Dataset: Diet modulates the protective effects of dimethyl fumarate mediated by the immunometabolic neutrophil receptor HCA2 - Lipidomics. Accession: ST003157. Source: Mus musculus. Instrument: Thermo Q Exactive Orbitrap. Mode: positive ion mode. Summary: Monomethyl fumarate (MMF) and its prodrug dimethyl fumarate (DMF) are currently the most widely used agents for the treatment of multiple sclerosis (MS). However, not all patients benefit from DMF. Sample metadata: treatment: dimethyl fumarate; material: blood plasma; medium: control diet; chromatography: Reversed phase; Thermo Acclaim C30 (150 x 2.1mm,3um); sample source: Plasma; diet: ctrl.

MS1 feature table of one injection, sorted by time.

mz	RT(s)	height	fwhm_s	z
992.7095	926	3.4e5	10	1
602.5882	926	2.2e5	10	1
1006.5344	926	1.9e5	14	1
866.6642	928	3.8e6	15	1
970.7276	928	2.0e6	10	1
888.6465	928	7.2e5	14	1
654.6405	928	4.4e5	11	1
906.2608	930	4.0e6	10	1
868.6788	930	2.3e6	18	1
813.7658	930	3.2e5	17	1
669.6210	930	2.7e5	13	1
820.6222	932	2.5e5	15	1
837.6784	934	3.3e6	15	1
905.6664	934	6.8e5	16	1
972.6467	934	5.2e5	18	1
864.6854	934	4.8e5	19	1
1175.6071	934	2.8e5	17	1
813.6078	934	2.4e5	15	1
1121.6359	934	2.0e5	28	1
1053.6480	934	1.9e5	32	-
900.6858	936	7.7e5	17	1
827.6719	936	7.4e5	11	1
685.4380	936	3.3e5	18	1
1041.6425	936	2.0e5	16	1
1079.9007	937	3.2e5	7	1
935.7321	937	3.0e5	12	1
750.4088	939	7.4e5	12	1
1515.9660	939	4.3e5	10	1
1355.8356	939	3.8e5	7	1
794.6080	939	2.7e5	12	1
1498.9390	940	8.6e5	10	1
1520.9204	940	4.9e5	12	1
688.6229	942	1.0e6	17	1
842.6644	945	4.1e6	20	1
593.5995	945	9.6e5	9	1
666.6407	945	7.3e5	20	1
811.6674	945	5.9e5	20	1
615.5814	945	5.8e5	9	1
917.6728	945	5.5e5	17	1
946.7284	945	3.5e5	11	1
827.7024	946	7.5e6	17	1
789.6862	946	2.0e6	15	1
849.6843	946	1.8e6	20	1
832.6653	946	9.1e5	12	1
972.7444	946	8.6e5	11	1
864.6465	946	5.2e5	23	1
784.6239	946	4.0e5	14	1
752.6212	946	3.8e5	10	-
792.6709	946	2.3e5	12	1
992.7636	946	2.1e5	10	-
656.5969	948	6.5e5	12	1
839.6721	948	2.5e5	17	-
616.6048	948	2.5e5	9	1
858.6382	950	4.7e5	14	1
727.4842	950	3.7e5	24	1
796.6686	950	2.0e5	11	1
705.5015	952	5.1e5	29	1
619.6027	952	3.1e5	16	1
662.6062	954	1.1e6	12	1
640.6244	954	8.9e5	12	1
808.6223	954	6.9e5	14	1
896.6517	954	1.9e5	20	1
874.6685	956	1.2e6	22	1
804.6480	956	9.4e5	15	1
746.6061	956	5.9e5	21	1
840.6825	956	2.8e5	24	1
758.6422	956	2.5e5	37	1
1624.3418	959	2.1e6	10	1
833.7091	959	2.1e6	13	1
902.6997	959	1.8e6	15	1
801.7632	959	9.1e5	14	1
881.6246	959	8.0e5	16	1
684.6497	959	7.1e5	9	1
824.1672	959	6.7e5	13	-
905.6699	959	5.9e5	18	1
855.6919	959	5.8e5	15	1
1602.3596	959	5.5e5	10	1
677.5472	959	5.4e5	12	1
1041.6442	959	5.4e5	16	1
846.7054	959	5.1e5	9	1
973.6563	959	5.0e5	16	1
764.5922	959	5.0e5	13	1
801.7476	959	4.6e5	14	1
949.6117	959	4.2e5	16	1
924.6819	959	4.2e5	13	1
796.6224	959	4.0e5	13	1
830.6620	959	3.8e5	22	1
801.5848	959	3.8e5	14	-
630.5795	959	3.6e5	13	1
783.6741	959	3.4e5	11	1
1224.0025	959	3.3e5	10	2
860.7326	959	3.1e5	11	-
1692.3254	959	2.8e5	11	-
1257.9973	959	2.7e5	8	2
892.1534	959	2.2e5	11	-
808.6615	959	2.2e5	11	-
1326.4865	959	2.1e5	10	-
894.6983	959	1.9e5	26	-
891.6536	962	7.6e6	16	1
959.6411	962	2.4e6	16	1
